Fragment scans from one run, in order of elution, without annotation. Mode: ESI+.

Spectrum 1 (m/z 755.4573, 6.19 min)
m/e:
124.9375 156.9637 196.9960 212.9807 325.2115 453.2397 475.2198 512.7357 600.5134 745.4688 755.4603
Relative intensity:
3 18 7 1 19 11 23 1 5 2 100

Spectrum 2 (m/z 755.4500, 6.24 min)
m/e:
81.0700 124.9377 156.9640 196.9950 248.2489 325.2115 331.3689 387.8772 399.2274 453.2387 475.2201 506.8755 600.5060 664.0397 717.7698 755.4603
Relative intensity:
2 4 19 3 2 21 2 2 2 16 30 2 3 3 2 100

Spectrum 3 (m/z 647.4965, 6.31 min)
m/e:
81.0989 134.9081 217.0116 335.2184 367.1093 391.2473 423.1720 479.2324 510.7292 527.0394 535.2993 591.3627 647.4995
Relative intensity:
3 2 3 17 11 6 16 23 3 3 33 26 100

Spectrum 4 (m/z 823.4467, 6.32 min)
m/e:
77.9884 156.9642 196.9956 233.2312 309.7854 325.2123 388.9153 453.2355 475.2190 755.4608
Relative intensity:
3 9 5 4 4 18 4 8 18 100

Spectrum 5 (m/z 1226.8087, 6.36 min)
m/e:
162.9424 203.1066 217.1589 219.1749 240.0184 259.1691 259.1967 473.2976 564.1082 731.1475 832.3260
Relative intensity:
2 11 2 11 2 100 4 2 2 2 2

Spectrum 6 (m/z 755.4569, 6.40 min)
m/e:
110.8697 124.9376 139.0072 156.9635 185.0117 196.9953 325.2117 453.2376 475.2196 600.5046 755.4598
Relative intensity:
1 2 2 19 2 7 22 13 28 3 100

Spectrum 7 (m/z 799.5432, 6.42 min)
m/e:
76.9240 169.0477 248.8398 519.2903 521.3091 555.0939 731.4619 799.5327
Relative intensity:
4 5 4 19 8 5 31 100

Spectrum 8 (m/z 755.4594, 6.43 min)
m/e:
88.9497 124.9380 156.9637 196.9954 325.2111 341.8068 348.2593 351.1018 453.2389 475.2188 589.2076 755.4598
Relative intensity:
1 3 22 8 28 2 2 2 19 28 2 100

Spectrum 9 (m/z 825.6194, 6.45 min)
m/e:
242.1538 244.1709 245.9383 260.1644 270.1492 288.1590 306.1680 316.1543 334.1649 352.1750 357.2801 432.9725 640.8009 757.4660
Relative intensity:
10 5 4 9 18 26 27 21 83 100 5 4 6 8

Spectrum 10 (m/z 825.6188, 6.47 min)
m/e:
85.0363 242.1545 260.1638 261.1478 270.1487 288.1601 306.1698 316.1549 334.1646 352.1758 590.6008 754.7936 757.4608
Relative intensity:
4 8 10 4 19 41 32 20 85 100 4 5 8

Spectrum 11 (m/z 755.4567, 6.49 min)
m/e:
81.0701 124.9377 156.9638 196.9959 325.2112 447.4101 453.2383 475.2184 600.5095 618.7475 755.4598
Relative intensity:
2 7 22 9 27 2 13 22 4 2 100

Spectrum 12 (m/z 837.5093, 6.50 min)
m/e:
92.8707 104.9924 108.8607 160.9821 315.2981 325.2134 340.2657 557.2715 837.5107
Relative intensity:
4 7 5 6 5 16 5 44 100

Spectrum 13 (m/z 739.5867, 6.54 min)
m/e:
84.0941 169.8207 174.1281 207.1364 216.1383 217.1213 218.1525 234.1484 244.1332 262.1434 266.1363 272.1272 280.1532 290.1383 308.1485 326.1594 353.9024 501.6599 502.4332 568.1848
Relative intensity:
1 2 3 2 15 3 3 12 29 16 2 10 12 23 100 8 2 2 2 2

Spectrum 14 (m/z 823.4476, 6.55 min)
m/e:
82.8676 111.1192 122.9338 156.9636 210.2357 325.2113 453.2386 475.2208 690.6422 753.2628 755.4602
Relative intensity:
3 3 3 12 3 16 5 16 4 4 100

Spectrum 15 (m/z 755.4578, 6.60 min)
m/e:
124.9376 156.9638 196.9949 302.8705 325.2120 359.3076 453.2392 455.9023 475.2199 600.5123 755.4608
Relative intensity:
5 18 8 1 21 1 10 2 30 1 100

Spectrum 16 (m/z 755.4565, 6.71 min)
m/e:
95.0858 124.9375 149.9130 156.9637 325.2117 361.0255 453.2388 475.2197 600.5049 655.7892 755.4590
Relative intensity:
3 3 2 22 23 3 15 26 4 3 100

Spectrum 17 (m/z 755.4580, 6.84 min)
m/e:
124.9373 156.9632 196.9946 295.1500 306.9618 325.2112 453.2363 475.2187 755.4592
Relative intensity:
4 21 6 2 2 28 16 25 100

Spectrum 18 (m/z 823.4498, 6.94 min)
m/e:
90.0306 98.9370 104.8469 156.9638 226.8023 278.1385 322.3934 325.2119 414.1423 453.2361 471.4011 475.2188 621.9254 696.5968 755.4608
Relative intensity:
3 3 3 14 3 5 3 20 3 11 3 19 3 3 100

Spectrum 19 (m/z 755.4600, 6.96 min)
m/e:
84.8985 124.9377 156.9639 196.9954 325.2121 453.2357 475.2189 525.7523 655.9177 755.4595
Relative intensity:
1 3 21 3 28 15 27 2 2 100

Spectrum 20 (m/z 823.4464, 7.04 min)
m/e:
156.9642 205.2047 325.2119 432.7940 453.2389 475.2215 605.8507 755.4602
Relative intensity:
17 3 18 3 7 23 3 100

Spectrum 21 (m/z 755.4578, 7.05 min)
m/e:
124.9373 153.1640 156.9637 196.9945 276.2429 325.2110 453.2367 475.2187 511.6749 576.5884 600.5079 755.4595
Relative intensity:
6 1 19 6 1 28 13 30 2 1 2 100

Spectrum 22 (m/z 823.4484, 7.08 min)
m/e:
94.0213 111.9898 126.1525 136.8189 156.9639 244.9723 300.6956 325.2109 475.2185 698.1707 755.3340 755.4596 777.7708
Relative intensity:
3 3 3 3 8 4 4 19 22 4 6 100 4

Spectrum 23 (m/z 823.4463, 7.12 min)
m/e:
156.9636 325.2104 475.2178 578.4028 613.7333 755.4597
Relative intensity:
18 19 20 6 5 100

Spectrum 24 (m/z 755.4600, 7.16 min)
m/e:
123.8500 124.9374 156.9639 196.9956 325.2112 453.2391 458.5330 475.2195 755.4595
Relative intensity:
1 6 19 3 23 12 2 25 100

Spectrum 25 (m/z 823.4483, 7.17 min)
m/e:
156.9635 284.8711 325.2110 440.9964 453.2370 475.2216 755.4597
Relative intensity:
15 3 19 3 7 21 100

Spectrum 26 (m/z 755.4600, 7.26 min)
m/e:
124.9375 156.9637 196.9948 325.2099 453.2367 475.2194 568.7106 755.4598
Relative intensity:
8 25 7 20 10 23 2 100

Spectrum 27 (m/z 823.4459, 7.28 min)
m/e:
81.9145 109.1085 156.9639 325.2095 453.2376 475.2176 502.5326 755.4612
Relative intensity:
3 4 16 21 5 21 4 100

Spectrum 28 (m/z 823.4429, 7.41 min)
m/e:
91.0274 156.9641 184.9908 271.0149 325.2122 363.0362 475.2188 562.6254 755.4609
Relative intensity:
4 9 5 5 19 5 17 5 100

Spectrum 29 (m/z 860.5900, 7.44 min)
m/e:
91.0711 131.9218 156.0194 198.9755 208.8462 249.9937 259.8758 293.3431 337.2762 397.9799 431.9686 529.2223 792.4827 792.6013
Relative intensity:
3 4 4 20 4 4 4 4 4 5 4 5 11 100

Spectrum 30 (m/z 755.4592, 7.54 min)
m/e:
90.1263 124.9372 156.9640 163.1720 196.9954 215.8608 325.2106 453.2372 475.2182 755.4607
Relative intensity:
2 2 18 2 5 2 33 14 24 100

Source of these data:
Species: Zea mays, Bacillus subtilis
Instrument: Q-Exactive
Preparation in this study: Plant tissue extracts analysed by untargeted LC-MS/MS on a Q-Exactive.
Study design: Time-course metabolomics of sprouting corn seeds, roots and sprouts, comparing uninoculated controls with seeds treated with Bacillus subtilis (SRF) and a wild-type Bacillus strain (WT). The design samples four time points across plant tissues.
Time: time point T3
Material: sprout
Title: Corn Time Laps II
